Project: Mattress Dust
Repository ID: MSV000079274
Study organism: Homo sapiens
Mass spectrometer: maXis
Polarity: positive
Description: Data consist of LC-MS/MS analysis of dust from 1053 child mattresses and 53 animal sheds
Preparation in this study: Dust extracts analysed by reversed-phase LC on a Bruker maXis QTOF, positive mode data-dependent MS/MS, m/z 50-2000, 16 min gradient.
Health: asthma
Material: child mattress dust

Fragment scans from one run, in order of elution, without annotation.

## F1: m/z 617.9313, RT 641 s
            Peak m/z    RelativeIntensity
=========================================
            102.0684                   17
            133.0864                  100
            134.0883                   18
            144.0782                   40
            166.0904                   31
            177.1130                   87
            188.1046                   20
            221.1375                   24
            265.1620                   12
            333.1862                   27
            375.1961                   12
            377.2150                   30
            378.2102                   13
            421.2413                   23
            569.3239                   11
            613.3286                   14
            614.3352                   11
            615.4389                   19

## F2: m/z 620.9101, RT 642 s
            Peak m/z    RelativeIntensity
=========================================
            133.0869                    4
            134.0920                    2
            144.0766                    7
            166.0887                    5
            177.1131                    8
            178.1120                    1
            188.1024                    4
            221.1384                    2
            289.1586                    2
            333.1833                    2
            377.2150                    3
            419.2246                    2
            421.2355                    3
            441.3190                    2
            499.3564                    2
            569.3115                    2
            613.3318                    2
            620.9094                  100

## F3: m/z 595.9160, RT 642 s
            Peak m/z    RelativeIntensity
=========================================
            117.0913                   32
            133.0873                  100
            144.0778                   68
            166.0898                   56
            177.1117                   96
            188.1015                   62
            210.1147                   26
            221.1392                   64
            333.1895                   40
            349.1801                   21
            377.2149                   44
            378.2134                   22
            421.2350                   30
            465.2703                   20
            469.3368                   24
            471.3257                   23
            479.2505                   26
            499.3486                   21

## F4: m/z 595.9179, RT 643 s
            Peak m/z    RelativeIntensity
=========================================
            102.0691                   17
            127.1504                   13
            133.0859                  100
            134.0920                   19
            144.0776                   74
            166.0907                   52
            175.0950                   11
            177.1123                   87
            188.1055                   25
            221.1400                   38
            253.2835                   11
            265.1641                   14
            333.1891                   45
            377.2144                   43
            421.2375                   31
            441.3134                   16
            463.2525                   11
            569.3069                   13

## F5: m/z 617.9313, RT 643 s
            Peak m/z    RelativeIntensity
=========================================
            133.0882                  100
            144.0766                   47
            166.0894                   52
            177.1107                   80
            188.1046                   34
            221.1419                   50
            377.2099                   41
            421.2378                   29
            499.3584                   38
            613.3360                   35
            615.4390                   45

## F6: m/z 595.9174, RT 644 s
            Peak m/z    RelativeIntensity
=========================================
            133.0854                  100
            144.0772                   79
            166.0924                   53
            177.1127                   87
            178.1124                   19
            221.1331                   20
            254.1458                   17
            265.1599                   18
            289.1629                   18
            333.1873                   26
            377.2035                   29
            421.2441                   22
            501.3405                   16
            569.3093                   20

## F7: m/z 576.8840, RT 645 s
            Peak m/z    RelativeIntensity
=========================================
            133.0835                    3
            144.0766                    8
            177.1143                    6
            221.1390                    4
            377.2129                    5
            419.2327                    4
            485.3285                    4
            525.2772                    5
            576.8825                  100

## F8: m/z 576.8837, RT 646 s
            Peak m/z    RelativeIntensity
=========================================
            133.0874                   12
            144.0751                    8
            166.0884                    7
            377.2152                   10
            469.3501                    5
            576.8839                  100

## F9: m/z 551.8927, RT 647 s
            Peak m/z    RelativeIntensity
=========================================
            133.0879                   89
            134.0911                   24
            144.0778                   66
            155.1034                   23
            166.0919                   38
            177.1138                  100
            188.1040                   55
            221.1424                   32
            289.1631                   38
            333.1855                   47
            377.2127                   47
            421.2447                   52
            483.3535                   24
            525.2969                   54

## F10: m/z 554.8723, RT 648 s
            Peak m/z    RelativeIntensity
=========================================
            133.0878                   10
            144.0791                   14
            177.1155                   10
            377.2076                    5
            421.2466                    6
            470.3520                    5
            554.8706                  100

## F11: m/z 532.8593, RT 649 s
            Peak m/z    RelativeIntensity
=========================================
            133.0874                   13
            144.0779                   14
            377.2122                    7
            525.2883                   12
            532.8580                  100

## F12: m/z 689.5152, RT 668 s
            Peak m/z    RelativeIntensity
=========================================
            689.5166                  100

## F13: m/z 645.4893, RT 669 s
            Peak m/z    RelativeIntensity
=========================================
            643.4748                    1
            645.4901                  100

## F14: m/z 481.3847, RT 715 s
            Peak m/z    RelativeIntensity
=========================================
            480.5478                    9
            481.3832                  100
            481.5521                    5
